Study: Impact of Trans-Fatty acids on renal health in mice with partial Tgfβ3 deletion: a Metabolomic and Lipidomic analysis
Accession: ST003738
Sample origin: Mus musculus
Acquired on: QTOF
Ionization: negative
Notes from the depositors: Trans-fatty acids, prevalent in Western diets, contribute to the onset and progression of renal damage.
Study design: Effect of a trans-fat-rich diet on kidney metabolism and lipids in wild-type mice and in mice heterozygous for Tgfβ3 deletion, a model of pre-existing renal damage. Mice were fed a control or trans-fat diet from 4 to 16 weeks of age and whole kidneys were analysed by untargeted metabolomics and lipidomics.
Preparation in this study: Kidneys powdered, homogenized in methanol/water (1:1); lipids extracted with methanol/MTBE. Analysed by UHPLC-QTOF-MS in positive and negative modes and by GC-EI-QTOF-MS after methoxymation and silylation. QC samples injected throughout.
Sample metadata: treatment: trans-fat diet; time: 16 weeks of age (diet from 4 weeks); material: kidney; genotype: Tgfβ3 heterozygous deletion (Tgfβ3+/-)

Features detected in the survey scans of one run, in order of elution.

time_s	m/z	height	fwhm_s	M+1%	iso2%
940	1093.441	1.2e3	24	90	60
941	866.465	2.8e3	18	64	41
941	1047.438	1.4e3	20	-	-
941	492.970	9.7e2	79	-	-
941	818.561	8.8e2	8	-	-
941	746.383	8.3e2	12	-	-
942	1038.487	2.1e3	26	61	-
942	303.233	1.9e3	19	-	-
942	931.583	1.3e3	37	-	-
942	798.540	9.4e2	20	-	-
942	910.473	9.1e2	18	-	-
943	1048.443	2.3e3	21	56	-
943	269.131	1.5e3	297	-	-
943	881.522	1.1e3	22	76	-
943	984.462	1.1e3	25	-	-
943	1106.475	1.0e3	25	69	-
943	930.513	9.5e2	12	-	-
944	825.500	9.1e2	18	-	-
944	751.473	8.4e2	12	-	-
945	786.369	1.1e3	9	-	-
946	796.398	1.2e3	17	-	-
946	1100.457	1.1e3	27	-	-
946	974.563	9.3e2	48	-	-
946	226.027	8.5e2	42	-	-
946	870.554	8.4e2	8	-	-
947	777.474	8.6e2	19	-	-
947	149.907	8.3e2	14	-	-
948	761.576	2.1e3	14	-	-
948	373.045	1.2e3	235	-	-
949	762.571	1.9e3	11	39	-
949	947.579	1.7e3	31	49	-
950	902.597	1.1e3	15	-	-
951	110.981	1.4e3	105	-	-
952	74.991	9.3e2	39	-	-
953	1007.539	9.6e2	36	-	-
953	572.431	8.6e2	20	-	-
954	1023.534	1.1e3	40	81	-
954	142.897	9.1e2	21	-	-
955	1014.708	1.8e3	16	66	-
955	1058.550	1.0e3	37	-	-
955	637.559	9.5e2	7	-	-
956	810.607	1.4e3	10	-	-
956	252.996	8.9e2	27	-	-
956	128.933	8.6e2	6	-	-
957	844.560	1.1e3	32	-	-
958	991.566	1.5e3	33	-	-
958	816.549	1.4e3	16	57	-
958	1031.535	1.1e3	38	-	-
958	123.005	8.4e2	15	-	-
959	815.600	1.4e3	43	-	-
959	636.557	1.4e3	15	-	-
959	201.896	9.3e2	36	-	-
959	987.486	8.9e2	28	-	-
960	198.966	1.1e3	32	-	-
960	164.895	8.5e2	15	-	-
961	990.564	2.7e3	36	-	-
961	966.563	2.0e3	37	66	-
961	980.128	1.1e3	113	-	-
961	294.182	8.9e2	33	-	-
961	914.463	8.5e2	16	-	-
961	444.973	8.4e2	9	-	-
962	948.165	1.0e3	125	-	-
962	129.867	9.4e2	29	-	-
963	851.576	1.1e3	7	-	-
963	97.932	1.1e3	74	-	-
963	756.075	1.0e3	207	-	-
963	256.934	9.6e2	19	-	-
963	225.006	9.6e2	20	-	-
963	166.994	8.8e2	23	-	-
964	703.545	1.3e3	22	-	-
964	140.900	1.3e3	276	-	-
964	888.939	9.0e2	38	-	-
964	244.974	9.0e2	16	-	-
965	888.122	9.9e2	103	77	-
965	984.541	9.1e2	34	-	-
966	862.656	3.0e3	12	61	-
966	794.563	3.0e3	50	43	-
966	950.157	8.7e2	31	-	-
967	718.538	1.4e3	18	53	-
967	704.557	9.1e2	27	-	-
967	968.558	9.1e2	41	-	-
968	900.572	1.5e3	54	-	-
968	288.936	8.5e2	19	-	-
969	856.511	1.8e3	46	56	-
969	196.969	1.1e3	8	-	-
969	609.557	9.6e2	9	-	-
971	1029.551	8.7e2	9	-	-
972	1028.057	1.5e3	16	120	-
972	964.138	1.1e3	92	-	-
973	773.401	1.6e3	16	-	-
973	949.166	8.9e2	126	-	-
974	727.475	1.6e3	18	56	-
974	910.452	1.5e3	45	-	-
975	762.369	2.4e3	18	53	71
975	818.585	1.7e3	34	-	-
975	774.397	1.5e3	18	-	-
975	907.582	1.3e3	69	-	-
975	841.604	8.7e2	20	-	-
975	768.448	8.5e2	9	-	-
976	900.498	3.0e3	64	-	-
976	782.426	1.8e3	17	48	-
976	252.997	1.1e3	147	-	-
976	851.577	1.0e3	21	-	-
976	176.950	1.0e3	45	-	-
976	61.989	1.0e3	14	-	-
976	129.868	9.3e2	21	-	-
976	819.536	9.1e2	12	-	-
976	164.895	8.8e2	45	-	-
977	966.100	2.7e3	51	-	-
977	853.645	1.6e3	34	-	-
977	955.452	1.4e3	56	-	-
978	1152.760	2.6e3	11	56	28
978	758.418	1.1e3	17	-	-
980	1042.671	1.5e3	16	56	-
980	968.485	1.4e3	65	-	-
980	281.985	9.7e2	54	-	-
980	608.038	9.3e2	115	-	-
980	321.212	8.5e2	6	-	-
981	842.672	9.8e2	9	-	-
981	962.470	8.7e2	43	-	-
982	1023.439	1.1e3	68	-	-
982	826.640	1.1e3	11	73	-
982	956.539	8.4e2	12	-	-
983	901.501	1.6e3	60	-	-
983	797.530	9.1e2	54	-	-
984	972.493	1.0e3	16	-	-
984	149.907	8.3e2	26	-	-
985	978.507	1.8e3	19	-	-
985	871.572	1.5e3	26	-	-
985	969.490	1.0e3	54	-	-
985	1046.493	9.2e2	15	-	-
986	158.892	1.3e3	96	-	-
986	356.029	9.7e2	25	-	-
986	393.172	9.5e2	43	-	-
986	987.460	9.0e2	14	-	-
987	920.473	1.8e3	17	54	-
987	919.468	1.7e3	16	-	-
987	860.542	1.7e3	19	-	-
987	861.551	1.6e3	19	-	-
987	352.859	1.3e3	51	-	-
987	499.969	8.6e2	40	-	-
988	904.505	1.4e3	17	63	-
988	956.455	1.0e3	50	-	-
989	894.483	1.3e3	60	-	-
989	1037.158	1.3e3	207	-	-
989	894.083	1.1e3	181	-	-
989	979.510	1.1e3	21	-	-
990	979.130	1.7e3	87	-	-
990	988.462	8.4e2	14	-	-
991	1178.780	1.1e3	13	-	-
991	912.545	9.9e2	15	-	-
992	871.611	1.5e3	32	70	-
992	892.085	1.2e3	197	-	-
992	890.593	1.0e3	13	-	-
992	225.006	9.1e2	18	-	-
993	846.667	2.2e3	11	50	-
993	874.580	1.6e3	31	49	-
994	844.545	1.7e3	43	-	-
994	737.556	1.4e3	51	47	-
994	1023.181	1.0e3	203	-	-
994	152.980	8.5e2	4	-	-
995	852.655	1.2e3	12	-	-
995	848.539	1.1e3	27	-	-
995	963.461	1.1e3	18	95	-
996	990.710	1.1e3	16	-	-
998	954.507	1.8e3	17	66	-
998	896.475	1.7e3	19	54	46
998	948.589	1.1e3	65	58	-
998	61.989	1.0e3	17	-	-
999	946.586	2.7e3	20	-	-
999	880.511	1.2e3	19	-	-
999	1022.493	9.9e2	13	-	-
1000	813.542	2.6e3	107	-	-
1000	895.473	1.8e3	21	-	-
1000	948.494	1.1e3	15	-	-
1000	144.992	9.5e2	40	-	-
1000	781.953	8.6e2	131	-	-
1001	695.546	1.2e3	33	-	-
1002	967.103	1.8e3	147	-	-
1002	924.590	1.5e3	42	-	-
1002	738.368	1.3e3	14	-	-
1002	226.998	9.1e2	19	-	-
1002	294.183	8.3e2	12	-	-
1003	858.592	2.8e3	49	-	-
1003	913.579	2.2e3	28	60	-
1003	748.398	1.5e3	19	42	-
1003	740.368	9.8e2	16	-	-
1003	150.010	9.1e2	37	-	-
1003	225.917	8.7e2	10	-	-
1003	851.565	8.5e2	33	-	-
1004	747.562	1.1e3	8	-	-
1004	729.473	1.0e3	20	-	-
1005	800.413	1.4e3	20	56	-
1006	844.649	2.2e3	13	51	-
1006	859.590	1.4e3	46	-	-
1006	68.996	1.2e3	93	-	-
1006	798.644	9.6e2	9	-	-
1006	703.474	8.6e2	8	-	-
1007	925.594	9.8e2	46	-	-
1007	161.894	9.2e2	27	-	-
